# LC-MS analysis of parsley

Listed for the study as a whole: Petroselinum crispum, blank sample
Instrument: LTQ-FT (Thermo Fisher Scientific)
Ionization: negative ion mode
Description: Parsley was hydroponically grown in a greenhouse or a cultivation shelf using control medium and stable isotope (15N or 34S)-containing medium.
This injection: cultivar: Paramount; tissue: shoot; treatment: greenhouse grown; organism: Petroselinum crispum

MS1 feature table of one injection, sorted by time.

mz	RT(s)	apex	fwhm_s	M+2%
337.1504	2423	9.5e4	17	-
1189.3760	2423	6.3e4	12	-
793.2917	2423	4.1e4	24	-
471.1510	2423	3.1e4	17	-
329.0704	2423	3.0e4	29	-
401.0726	2423	2.7e4	28	-
683.3113	2423	2.5e4	29	-
357.0830	2423	2.4e4	28	-
802.3005	2423	2.3e4	21	-
799.3611	2423	2.2e4	17	-
971.4352	2427	8.4e4	21	-
635.1650	2427	5.0e4	20	-
417.1385	2427	2.6e4	16	-
911.3726	2427	2.5e4	36	-
1015.4158	2427	2.1e4	25	-
345.0655	2427	1.6e4	25	-
363.1666	2427	1.3e4	44	-
551.1755	2431	6.4e4	35	-
535.2018	2431	5.2e4	38	-
597.1452	2431	5.1e4	16	-
371.1347	2431	3.9e4	29	-
581.2417	2431	1.6e4	21	-
887.3764	2431	1.5e4	20	-
647.2174	2435	9.3e4	19	-
593.2079	2435	7.2e4	52	-
889.4016	2435	1.8e4	16	-
437.2027	2435	1.6e4	71	-
625.1408	2439	9.9e4	15	-
619.1655	2439	8.6e4	15	-
367.1037	2439	3.7e4	27	-
397.1882	2439	2.9e4	15	-
571.1743	2439	2.1e4	16	-
371.0982	2439	1.7e4	27	-
399.0930	2439	1.1e4	23	-
649.2327	2443	1.1e5	19	-
525.2193	2443	7.3e4	35	-
681.2962	2443	6.5e4	30	-
495.1140	2443	3.0e4	19	-
605.2444	2443	2.7e4	31	-
587.1585	2443	2.3e4	19	-
829.4117	2443	1.7e4	23	-
847.2818	2443	1.4e4	15	-
536.2023	2443	1.3e4	31	-
533.1900	2443	1.3e4	26	-
543.1361	2446	9.4e4	19	-
565.1795	2446	9.0e4	27	-
607.1870	2446	8.6e4	19	-
341.0879	2446	7.4e4	26	-
573.1829	2446	7.1e4	15	-
519.1728	2446	5.2e4	31	-
521.1623	2446	3.5e4	19	-
685.2577	2446	3.4e4	23	-
405.1766	2446	3.3e4	29	-
537.1938	2446	3.1e4	15	-
179.0562	2446	3.0e4	22	-
385.0784	2446	2.9e4	26	-
401.1459	2446	2.6e4	23	-
1007.3417	2446	2.3e4	26	-
495.2088	2446	2.2e4	30	-
447.1520	2446	2.1e4	19	-
684.2432	2446	2.0e4	15	-
929.3468	2446	1.7e4	22	-
512.2337	2446	1.1e4	38	-
341.1242	2450	1.4e5	19	-
801.2090	2450	7.9e4	15	-
499.1458	2450	5.8e4	19	-
755.2013	2450	4.5e4	15	-
1047.4316	2450	4.1e4	19	-
1011.3910	2450	2.3e4	19	-
321.1558	2450	2.0e4	15	-
489.1956	2450	1.8e4	15	-
501.1633	2450	1.7e4	15	-
389.1832	2450	1.5e4	74	-
473.2038	2450	1.4e4	15	-
970.4393	2450	1.2e4	22	-
293.0879	2450	1.2e4	55	-
589.1772	2454	9.6e4	22	-
973.4540	2454	5.3e4	32	-
849.2982	2454	4.9e4	22	-
511.1660	2454	4.5e4	22	-
618.2002	2454	2.5e4	26	-
343.0496	2454	1.9e4	18	-
485.1662	2454	1.9e4	15	-
521.2251	2454	1.3e4	47	-
387.2027	2457	1.2e5	15	-
415.1611	2457	9.3e4	28	-
475.1263	2457	6.1e4	32	-
489.1030	2457	4.9e4	15	-
859.4142	2457	4.6e4	25	-
897.4349	2457	4.1e4	15	-
377.1821	2457	3.2e4	15	-
467.1812	2457	2.4e4	18	-
709.1575	2457	1.9e4	18	-
825.3746	2461	1.5e5	14	-
749.3593	2461	1.2e5	14	-
877.3689	2461	1.1e5	21	-
801.3543	2461	1.1e5	11	-
723.3080	2461	9.3e4	14	-
823.3610	2461	6.2e4	18	-
737.1572	2461	4.9e4	22	-
